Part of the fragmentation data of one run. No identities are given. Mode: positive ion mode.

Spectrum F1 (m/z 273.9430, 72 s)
trace [below 4%]: 174.994 / 200.051 / 242.954. minor [4-15%]: 144.056 / 187.104 / 227.050 / 245.120 / 255.169 / 256.087. dominant [above 50% of base peak]: 241.992.

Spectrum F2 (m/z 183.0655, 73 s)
minor [4-15%]: 103.022 / 167.084. major [15-50%]: 107.141 / 109.051 / 123.082 / 124.959 / 164.051. dominant [above 50% of base peak]: 141.904 / 163.045 / 165.082.

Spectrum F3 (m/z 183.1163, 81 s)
minor [4-15%]: 107.073 / 133.108 / 165.084. major [15-50%]: 123.111 / 163.910 / 181.115. dominant [above 50% of base peak]: 124.022 / 153.115 / 163.060.

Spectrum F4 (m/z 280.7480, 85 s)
minor [4-15%]: 161.174 / 189.089. major [15-50%]: 159.031 / 163.100 / 176.979 / 178.065 / 179.065 / 205.020 / 262.037. dominant [above 50% of base peak]: 208.034.

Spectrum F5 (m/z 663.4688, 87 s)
minor [4-15%]: 598.981 / 645.245 / 646.080 / 646.796. major [15-50%]: 495.222 / 496.243 / 552.287 / 608.367. dominant [above 50% of base peak]: 551.303 / 607.340.

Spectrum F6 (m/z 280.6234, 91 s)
major [15-50%]: 159.069 / 161.129 / 176.027 / 177.120 / 179.039 / 205.032 / 261.126 / 262.041 / 263.156. dominant [above 50% of base peak]: 208.049.

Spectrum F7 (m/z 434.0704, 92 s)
major [15-50%]: 198.025 / 219.096 / 296.115 / 345.177 / 369.986 / 373.975 / 414.076 / 416.047. dominant [above 50% of base peak]: 170.062 / 415.046.

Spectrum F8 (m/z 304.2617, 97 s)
major [15-50%]: 175.928 / 230.067 / 237.995 / 239.084 / 255.996 / 272.980 / 281.781 / 284.286 / 285.164. dominant [above 50% of base peak]: 274.029.

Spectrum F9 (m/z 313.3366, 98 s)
major [15-50%]: 123.071 / 125.083 / 240.167 / 253.070 / 267.959 / 293.350. dominant [above 50% of base peak]: 267.161 / 295.273 / 296.228 / 296.928.

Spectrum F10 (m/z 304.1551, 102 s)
major [15-50%]: 178.096 / 183.236 / 279.883 / 285.958. dominant [above 50% of base peak]: 238.066 / 256.024 / 259.007 / 274.036 / 280.791 / 285.070.

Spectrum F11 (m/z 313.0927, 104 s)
major [15-50%]: 109.125 / 123.165 / 137.120 / 239.072 / 284.035. dominant [above 50% of base peak]: 210.898 / 257.176 / 267.047 / 293.112 / 300.024.

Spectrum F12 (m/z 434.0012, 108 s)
major [15-50%]: 123.146 / 216.023 / 300.004 / 374.280 / 415.277 / 416.150 / 418.737. dominant [above 50% of base peak]: 170.051 / 198.050 / 219.014.

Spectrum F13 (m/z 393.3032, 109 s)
major [15-50%]: 198.092 / 199.148 / 211.111 / 269.154 / 348.054 / 366.079 / 374.130 / 375.144. dominant [above 50% of base peak]: 170.038 / 268.144.

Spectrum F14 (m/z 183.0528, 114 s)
minor [4-15%]: 110.114 / 165.860. major [15-50%]: 121.013 / 122.958 / 141.927 / 144.991. dominant [above 50% of base peak]: 139.178 / 153.056 / 163.132 / 163.988.

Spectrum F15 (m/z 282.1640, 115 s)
major [15-50%]: 133.010 / 137.118 / 163.144 / 181.063 / 208.064 / 248.080 / 264.044. dominant [above 50% of base peak]: 247.241 / 263.211 / 265.228.

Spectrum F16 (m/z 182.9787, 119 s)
minor [4-15%]: 133.143 / 161.021. major [15-50%]: 125.147 / 138.991 / 163.206. dominant [above 50% of base peak]: 123.132 / 141.987 / 145.114 / 163.038 / 163.991.

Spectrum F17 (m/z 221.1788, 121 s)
major [15-50%]: 159.040 / 163.116 / 176.928 / 177.991 / 182.928 / 190.972 / 193.115 / 204.022. dominant [above 50% of base peak]: 111.056 / 202.029.

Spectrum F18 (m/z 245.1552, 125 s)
major [15-50%]: 183.037 / 186.180 / 187.147 / 206.963 / 209.164 / 215.086 / 223.050. dominant [above 50% of base peak]: 217.071 / 224.977 / 227.111.

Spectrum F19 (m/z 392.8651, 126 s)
major [15-50%]: 198.112 / 269.143 / 280.088 / 282.042 / 373.103 / 375.137. dominant [above 50% of base peak]: 148.961 / 267.201 / 268.184 / 279.056.

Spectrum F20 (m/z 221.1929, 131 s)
major [15-50%]: 111.144 / 137.154 / 159.064 / 192.116 / 203.028 / 219.178. dominant [above 50% of base peak]: 109.110 / 191.016 / 201.077 / 209.056.

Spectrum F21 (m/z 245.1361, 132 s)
major [15-50%]: 107.136 / 119.995 / 131.141 / 144.017 / 201.084 / 209.036 / 217.045 / 225.058 / 227.928. dominant [above 50% of base peak]: 186.203.

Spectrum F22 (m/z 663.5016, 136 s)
minor [4-15%]: 551.448 / 598.832 / 639.711. major [15-50%]: 495.225 / 496.188 / 552.271 / 608.248 / 608.467. dominant [above 50% of base peak]: 551.241 / 607.296.

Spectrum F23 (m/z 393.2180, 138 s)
major [15-50%]: 149.049 / 197.975 / 251.204 / 267.149 / 269.128 / 313.875 / 356.005 / 374.012 / 375.133. dominant [above 50% of base peak]: 268.159.

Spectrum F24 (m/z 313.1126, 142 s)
major [15-50%]: 109.058 / 279.175 / 291.294 / 298.107. dominant [above 50% of base peak]: 212.951 / 251.875 / 277.158 / 285.192 / 294.959 / 296.091.

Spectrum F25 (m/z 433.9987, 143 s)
dominant [above 50% of base peak]: 170.004 / 180.067 / 191.170 / 198.011 / 371.047 / 374.095 / 389.077 / 408.217 / 414.042 / 415.167.

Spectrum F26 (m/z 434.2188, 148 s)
major [15-50%]: 170.100 / 219.091 / 251.174 / 417.053. dominant [above 50% of base peak]: 198.034 / 345.174 / 371.017 / 374.196 / 389.145 / 416.017.

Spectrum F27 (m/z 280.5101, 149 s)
major [15-50%]: 159.021 / 220.026 / 263.134. dominant [above 50% of base peak]: 177.083 / 178.066 / 179.025 / 187.021 / 202.064 / 205.033 / 208.065.

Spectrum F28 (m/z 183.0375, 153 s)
minor [4-15%]: 145.082. major [15-50%]: 132.052 / 141.943 / 153.147 / 153.990 / 159.866 / 165.108. dominant [above 50% of base peak]: 163.011 / 164.168.

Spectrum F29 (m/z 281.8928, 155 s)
major [15-50%]: 159.031 / 177.031 / 180.047 / 187.079 / 189.003 / 208.072 / 264.075. dominant [above 50% of base peak]: 179.059 / 205.073 / 247.124.

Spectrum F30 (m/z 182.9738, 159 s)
major [15-50%]: 111.022 / 120.896 / 140.001 / 163.958. dominant [above 50% of base peak]: 101.022 / 121.120 / 159.988 / 163.094 / 165.066 / 166.960.

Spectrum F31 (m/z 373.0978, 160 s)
major [15-50%]: 179.142 / 226.097 / 228.102 / 254.072 / 265.110 / 327.080 / 355.154. dominant [above 50% of base peak]: 225.133 / 253.123 / 345.120.

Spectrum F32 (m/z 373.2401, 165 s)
minor [4-15%]: 226.134 / 254.079 / 259.107. major [15-50%]: 265.070 / 346.169 / 355.149. dominant [above 50% of base peak]: 225.120 / 253.115 / 327.142 / 345.143.

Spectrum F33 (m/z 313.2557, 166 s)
major [15-50%]: 111.076 / 252.874 / 297.066. dominant [above 50% of base peak]: 240.070 / 254.178 / 255.813 / 268.146 / 283.985 / 293.996 / 295.083.

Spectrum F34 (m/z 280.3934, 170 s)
major [15-50%]: 161.072 / 177.068 / 178.073 / 179.056 / 202.073 / 220.026 / 247.994. dominant [above 50% of base peak]: 187.072 / 205.068 / 208.059.

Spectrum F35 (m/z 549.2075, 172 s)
minor [4-15%]: 503.046 / 520.026 / 530.051 / 532.987. major [15-50%]: 440.039 / 521.010 / 531.018 / 532.006. dominant [above 50% of base peak]: 438.048 / 439.031.

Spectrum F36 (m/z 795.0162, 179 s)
trace [below 4%]: 478.022 / 547.040 / 568.406. minor [4-15%]: 502.023 / 520.053 / 531.052 / 546.024. major [15-50%]: 529.989 / 548.985. dominant [above 50% of base peak]: 548.010.

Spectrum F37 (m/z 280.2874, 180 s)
major [15-50%]: 159.083 / 161.079 / 177.059 / 178.072 / 179.085 / 202.079 / 248.031. dominant [above 50% of base peak]: 187.072 / 205.066 / 208.053.

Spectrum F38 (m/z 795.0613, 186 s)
trace [below 4%]: 505.019 / 519.046 / 547.063. minor [4-15%]: 502.034 / 520.020 / 531.005 / 546.046. major [15-50%]: 530.028 / 548.996. dominant [above 50% of base peak]: 547.998.

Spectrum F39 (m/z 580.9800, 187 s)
trace [below 4%]: 270.044 / 484.953 / 505.113 / 548.014 / 549.932 / 564.988. minor [4-15%]: 548.962. major [15-50%]: 272.061 / 303.024. dominant [above 50% of base peak]: 302.046.

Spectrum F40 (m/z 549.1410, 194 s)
minor [4-15%]: 504.026 / 533.097. major [15-50%]: 440.046 / 513.103 / 521.025 / 530.013 / 531.005 / 532.015. dominant [above 50% of base peak]: 437.985 / 439.023.

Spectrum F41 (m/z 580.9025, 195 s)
minor [4-15%]: 303.041 / 333.082 / 517.042 / 547.115 / 562.164. major [15-50%]: 335.163 / 546.045 / 548.000 / 549.019. dominant [above 50% of base peak]: 302.052.

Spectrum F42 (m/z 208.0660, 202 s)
minor [4-15%]: 157.957 / 158.152 / 186.928 / 188.210. major [15-50%]: 133.050 / 147.936 / 161.006 / 177.984 / 190.834. dominant [above 50% of base peak]: 175.997.

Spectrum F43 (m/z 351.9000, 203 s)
minor [4-15%]: 178.032 / 187.035 / 202.065 / 205.047 / 224.046 / 249.024 / 318.058. major [15-50%]: 189.067 / 208.077. dominant [above 50% of base peak]: 247.998.

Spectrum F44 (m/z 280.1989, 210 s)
major [15-50%]: 159.092 / 161.030 / 176.089 / 220.062. dominant [above 50% of base peak]: 177.062 / 179.048 / 187.043 / 202.032 / 205.041 / 208.074.

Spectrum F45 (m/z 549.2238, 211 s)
minor [4-15%]: 410.963 / 412.931 / 501.967 / 506.036 / 520.870 / 531.933. major [15-50%]: 440.004 / 531.013. dominant [above 50% of base peak]: 438.014 / 439.001.

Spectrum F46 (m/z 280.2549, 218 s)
major [15-50%]: 159.068 / 177.020 / 248.035 / 262.049. dominant [above 50% of base peak]: 161.036 / 179.072 / 187.082 / 202.052 / 205.072 / 208.074.

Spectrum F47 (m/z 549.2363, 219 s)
major [15-50%]: 267.057 / 382.944 / 437.957 / 438.972 / 485.150 / 512.012 / 532.050. dominant [above 50% of base peak]: 530.045 / 531.028 / 533.007.

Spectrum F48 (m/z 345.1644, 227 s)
trace [below 4%]: 170.056 / 317.038 / 325.057 / 326.074 / 327.268 / 328.102. minor [4-15%]: 169.030 / 314.054 / 327.070. dominant [above 50% of base peak]: 313.076.

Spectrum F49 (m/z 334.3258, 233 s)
trace [below 4%]: 227.070 / 254.178 / 315.121. minor [4-15%]: 270.041 / 273.070 / 316.022. major [15-50%]: 271.049 / 303.075. dominant [above 50% of base peak]: 272.048 / 302.029.

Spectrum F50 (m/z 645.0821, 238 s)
minor [4-15%]: 271.034 / 580.961 / 598.803 / 607.934 / 627.218. major [15-50%]: 272.069 / 302.077 / 333.075 / 335.088. dominant [above 50% of base peak]: 334.066.

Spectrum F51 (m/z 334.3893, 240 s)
minor [4-15%]: 255.167 / 271.048 / 287.117 / 303.030 / 315.063 / 316.108 / 317.137. major [15-50%]: 273.077. dominant [above 50% of base peak]: 272.015 / 302.029.

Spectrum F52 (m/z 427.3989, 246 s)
major [15-50%]: 239.124 / 300.067. dominant [above 50% of base peak]: 201.122 / 227.070 / 253.087 / 271.070 / 279.096 / 293.114 / 311.125 / 409.160.

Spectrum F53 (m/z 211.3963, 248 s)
major [15-50%]: 111.147 / 139.060 / 147.113 / 167.026 / 177.866 / 192.053 / 209.834. dominant [above 50% of base peak]: 176.948 / 191.025 / 191.875.

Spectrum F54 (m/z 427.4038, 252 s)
major [15-50%]: 292.127 / 391.150 / 408.038 / 410.042 / 411.179. dominant [above 50% of base peak]: 201.108 / 227.071 / 253.114 / 293.035 / 409.133.

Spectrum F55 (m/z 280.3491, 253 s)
minor [4-15%]: 148.037 / 177.047 / 179.068 / 187.014 / 192.008 / 205.084 / 262.061. major [15-50%]: 161.027 / 176.031. dominant [above 50% of base peak]: 208.068.

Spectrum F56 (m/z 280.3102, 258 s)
trace [below 4%]: 133.018 / 261.117. minor [4-15%]: 148.020 / 177.071 / 179.011 / 209.031 / 262.044. major [15-50%]: 161.051 / 176.055. dominant [above 50% of base peak]: 208.058.

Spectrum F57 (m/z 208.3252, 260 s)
major [15-50%]: 119.053 / 148.061 / 161.097 / 163.928 / 175.116 / 188.906. dominant [above 50% of base peak]: 149.084 / 176.069 / 187.929 / 190.933.

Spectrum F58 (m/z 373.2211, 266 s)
minor [4-15%]: 218.128 / 228.090 / 254.078 / 314.039 / 327.188 / 356.168. dominant [above 50% of base peak]: 225.149 / 253.109 / 345.134 / 355.130.

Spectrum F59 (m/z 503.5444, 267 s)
major [15-50%]: 177.023 / 415.205 / 466.991 / 471.110 / 477.193 / 484.096 / 486.096. dominant [above 50% of base peak]: 459.218 / 485.106 / 487.155.

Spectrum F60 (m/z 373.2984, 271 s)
minor [4-15%]: 337.095 / 354.156. major [15-50%]: 225.148 / 254.102 / 327.164 / 346.141 / 356.146. dominant [above 50% of base peak]: 253.121 / 345.143 / 355.160.

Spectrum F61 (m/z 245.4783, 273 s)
major [15-50%]: 143.057 / 186.217 / 189.078 / 199.120 / 200.084 / 201.072 / 209.006 / 217.080. dominant [above 50% of base peak]: 120.053 / 227.137.

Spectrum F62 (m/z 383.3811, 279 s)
major [15-50%]: 157.044 / 305.244 / 354.105. dominant [above 50% of base peak]: 275.186 / 293.138 / 313.121 / 341.036 / 356.027 / 364.102 / 365.145.

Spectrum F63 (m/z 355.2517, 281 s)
major [15-50%]: 225.155 / 268.982 / 277.103 / 295.190 / 327.228 / 336.133 / 338.109. dominant [above 50% of base peak]: 157.072 / 227.110 / 337.121.

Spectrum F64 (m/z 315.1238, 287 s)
minor [4-15%]: 245.103 / 256.073 / 273.128 / 298.165. major [15-50%]: 227.117 / 237.093 / 269.116 / 297.082. dominant [above 50% of base peak]: 255.106 / 287.101.

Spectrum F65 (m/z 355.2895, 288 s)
minor [4-15%]: 302.147 / 325.976 / 327.118 / 337.239. major [15-50%]: 295.113 / 309.124 / 319.146 / 336.145 / 338.075. dominant [above 50% of base peak]: 337.068.

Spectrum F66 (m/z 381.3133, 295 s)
major [15-50%]: 275.159 / 277.181 / 293.187 / 317.168 / 321.200 / 335.156 / 345.099. dominant [above 50% of base peak]: 285.114 / 303.149 / 363.145.

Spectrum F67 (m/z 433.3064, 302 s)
trace [below 4%]: 416.115. minor [4-15%]: 196.136 / 251.747 / 252.072 / 397.129 / 415.134. major [15-50%]: 195.138 / 224.091 / 251.057. dominant [above 50% of base peak]: 223.079.

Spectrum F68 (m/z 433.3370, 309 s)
minor [4-15%]: 398.181. major [15-50%]: 251.123 / 379.126 / 396.156 / 399.190 / 414.129 / 416.080. dominant [above 50% of base peak]: 223.128 / 397.148 / 415.126.

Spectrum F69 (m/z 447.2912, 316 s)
trace [below 4%]: 428.236. minor [4-15%]: 210.195 / 238.125 / 266.135 / 411.152 / 430.121. major [15-50%]: 209.154 / 265.089 / 429.143. dominant [above 50% of base peak]: 237.098.

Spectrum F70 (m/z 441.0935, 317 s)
major [15-50%]: 275.025 / 315.075 / 332.020 / 396.080 / 407.162 / 425.174. dominant [above 50% of base peak]: 421.162 / 422.073 / 423.143 / 424.249.

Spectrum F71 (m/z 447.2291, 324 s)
major [15-50%]: 209.166 / 265.090 / 283.114 / 413.147 / 427.194 / 428.151 / 430.093. dominant [above 50% of base peak]: 237.129 / 411.127 / 429.122.

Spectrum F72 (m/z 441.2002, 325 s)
minor [4-15%]: 379.078. major [15-50%]: 295.194 / 342.137 / 381.106 / 382.169 / 383.098 / 422.183 / 424.106. dominant [above 50% of base peak]: 421.143 / 423.134.

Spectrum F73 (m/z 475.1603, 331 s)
minor [4-15%]: 224.075 / 429.130 / 440.158 / 455.060 / 458.166. major [15-50%]: 195.120 / 251.077 / 439.148. dominant [above 50% of base peak]: 223.100 / 457.138.

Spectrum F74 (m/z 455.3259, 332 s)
minor [4-15%]: 311.183 / 337.109. major [15-50%]: 329.102 / 356.117 / 419.127 / 436.123 / 438.122 / 439.133. dominant [above 50% of base peak]: 355.128 / 437.116.

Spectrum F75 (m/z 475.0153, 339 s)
minor [4-15%]: 195.138 / 395.157 / 413.193. major [15-50%]: 223.097 / 439.145 / 445.193 / 457.132 / 458.100. dominant [above 50% of base peak]: 455.134 / 456.120.

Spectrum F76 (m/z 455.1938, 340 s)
major [15-50%]: 355.121 / 391.128 / 395.102 / 409.118 / 417.100 / 436.117 / 438.090 / 439.167. dominant [above 50% of base peak]: 435.164 / 437.177.

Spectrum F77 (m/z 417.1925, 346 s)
major [15-50%]: 261.139 / 293.209 / 303.151 / 319.194 / 335.180 / 363.168. dominant [above 50% of base peak]: 321.171 / 381.194 / 397.147 / 399.134.

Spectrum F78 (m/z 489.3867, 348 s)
minor [4-15%]: 238.171 / 452.083 / 454.165. major [15-50%]: 209.201 / 265.120 / 453.107 / 470.173 / 472.144. dominant [above 50% of base peak]: 237.119 / 471.164.

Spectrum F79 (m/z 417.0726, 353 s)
minor [4-15%]: 271.124 / 330.127 / 337.091 / 381.206. major [15-50%]: 291.113 / 379.152 / 398.159 / 399.164. dominant [above 50% of base peak]: 329.094 / 397.106.

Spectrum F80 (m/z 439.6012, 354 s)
trace [below 4%]: 351.133. minor [4-15%]: 381.110 / 382.113 / 395.114 / 403.158 / 409.164 / 420.185 / 423.143. major [15-50%]: 422.181. dominant [above 50% of base peak]: 421.173.

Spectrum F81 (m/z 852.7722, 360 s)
trace [below 4%]: 423.159 / 439.199 / 707.018 / 755.194. minor [4-15%]: 380.274 / 399.307 / 708.388. major [15-50%]: 398.327. dominant [above 50% of base peak]: 706.419 / 707.420.

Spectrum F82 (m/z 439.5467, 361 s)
minor [4-15%]: 381.194 / 392.215. major [15-50%]: 374.145 / 395.172 / 402.172 / 410.205 / 420.241 / 422.152 / 423.136. dominant [above 50% of base peak]: 421.162.

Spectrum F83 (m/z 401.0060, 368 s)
major [15-50%]: 337.198 / 347.194 / 353.253 / 355.196 / 363.184 / 366.177 / 384.169. dominant [above 50% of base peak]: 365.169 / 381.176 / 383.185.

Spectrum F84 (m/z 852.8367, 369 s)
minor [4-15%]: 399.304 / 704.412 / 833.263 / 850.424. major [15-50%]: 398.307 / 423.156 / 435.118 / 453.113. dominant [above 50% of base peak]: 706.427 / 707.403.

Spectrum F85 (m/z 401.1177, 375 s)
minor [4-15%]: 213.180 / 335.177 / 347.200. major [15-50%]: 355.171 / 363.092 / 365.162 / 381.146 / 382.177 / 384.152. dominant [above 50% of base peak]: 383.165.

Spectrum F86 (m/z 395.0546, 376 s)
major [15-50%]: 319.139 / 335.139 / 347.141 / 349.177 / 351.168 / 357.148 / 376.170. dominant [above 50% of base peak]: 333.146 / 375.128 / 377.160.

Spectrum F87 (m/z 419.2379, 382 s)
trace [below 4%]: 319.134 / 337.252. minor [4-15%]: 347.204 / 366.235 / 384.267 / 399.281. major [15-50%]: 365.220 / 383.249 / 402.218. dominant [above 50% of base peak]: 401.215.

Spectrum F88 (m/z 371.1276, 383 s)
minor [4-15%]: 217.108 / 293.119 / 296.101 / 297.046 / 311.106 / 325.188 / 335.112. major [15-50%]: 259.081 / 354.145. dominant [above 50% of base peak]: 353.131.

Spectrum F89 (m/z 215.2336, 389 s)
trace [below 4%]: 155.104 / 155.928 / 186.053 / 187.182. minor [4-15%]: 169.047 / 173.210 / 195.023. major [15-50%]: 157.175 / 182.071. dominant [above 50% of base peak]: 197.065.

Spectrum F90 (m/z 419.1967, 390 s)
minor [4-15%]: 371.163 / 391.176. major [15-50%]: 365.149 / 373.141 / 381.201 / 400.141 / 402.178. dominant [above 50% of base peak]: 383.199 / 399.164 / 401.229.

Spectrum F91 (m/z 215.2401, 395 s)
trace [below 4%]: 155.092 / 156.081 / 159.045 / 182.230. minor [4-15%]: 169.067 / 171.150 / 173.069 / 182.078. major [15-50%]: 157.099. dominant [above 50% of base peak]: 197.094.

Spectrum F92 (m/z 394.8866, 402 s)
minor [4-15%]: 243.120. major [15-50%]: 291.157 / 331.172 / 333.195 / 335.131 / 337.159 / 349.144 / 359.166 / 378.154. dominant [above 50% of base peak]: 377.150.

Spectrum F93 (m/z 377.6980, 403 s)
minor [4-15%]: 299.161 / 313.179 / 317.188 / 333.189. major [15-50%]: 319.157 / 332.199 / 341.152 / 360.144. dominant [above 50% of base peak]: 331.185 / 359.165.

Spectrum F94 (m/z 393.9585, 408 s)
major [15-50%]: 241.109 / 289.096 / 291.144 / 317.151 / 333.114 / 335.172 / 347.134 / 376.195. dominant [above 50% of base peak]: 375.164 / 377.117.

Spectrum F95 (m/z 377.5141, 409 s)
minor [4-15%]: 317.150 / 341.171 / 349.129. major [15-50%]: 319.182 / 332.126 / 333.146 / 358.170 / 360.119. dominant [above 50% of base peak]: 331.166 / 359.193.

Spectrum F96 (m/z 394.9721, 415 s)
major [15-50%]: 291.157 / 309.133 / 319.151 / 333.199 / 335.179 / 337.131 / 349.195 / 359.184 / 375.159. dominant [above 50% of base peak]: 377.143.

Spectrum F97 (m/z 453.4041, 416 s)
minor [4-15%]: 285.083 / 337.097 / 377.154 / 409.155. major [15-50%]: 269.086 / 302.140 / 391.190 / 436.198 / 437.137. dominant [above 50% of base peak]: 435.169.

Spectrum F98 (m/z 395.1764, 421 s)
major [15-50%]: 243.124 / 291.142 / 319.145 / 331.131 / 333.190 / 335.133 / 349.167 / 359.165 / 378.136. dominant [above 50% of base peak]: 377.182.

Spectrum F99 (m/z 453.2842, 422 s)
minor [4-15%]: 434.148 / 437.160. major [15-50%]: 285.123 / 302.095 / 378.174 / 395.158 / 417.141 / 436.156. dominant [above 50% of base peak]: 377.118 / 435.170.

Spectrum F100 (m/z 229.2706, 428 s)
trace [below 4%]: 182.153 / 201.043. minor [4-15%]: 157.093 / 171.105 / 196.041 / 209.081. major [15-50%]: 169.088 / 183.091 / 187.097. dominant [above 50% of base peak]: 211.093.

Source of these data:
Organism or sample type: Fungi
MS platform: amaZon X
Preparation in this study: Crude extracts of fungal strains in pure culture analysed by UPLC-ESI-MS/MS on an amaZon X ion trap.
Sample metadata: material: crude extract of pure fungal culture; method: UPLC-ESI-MS/MS, amaZon X; setting: root endosphere isolate
Dataset: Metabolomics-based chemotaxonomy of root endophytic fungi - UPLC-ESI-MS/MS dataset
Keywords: Endophytes, Fungi
Repository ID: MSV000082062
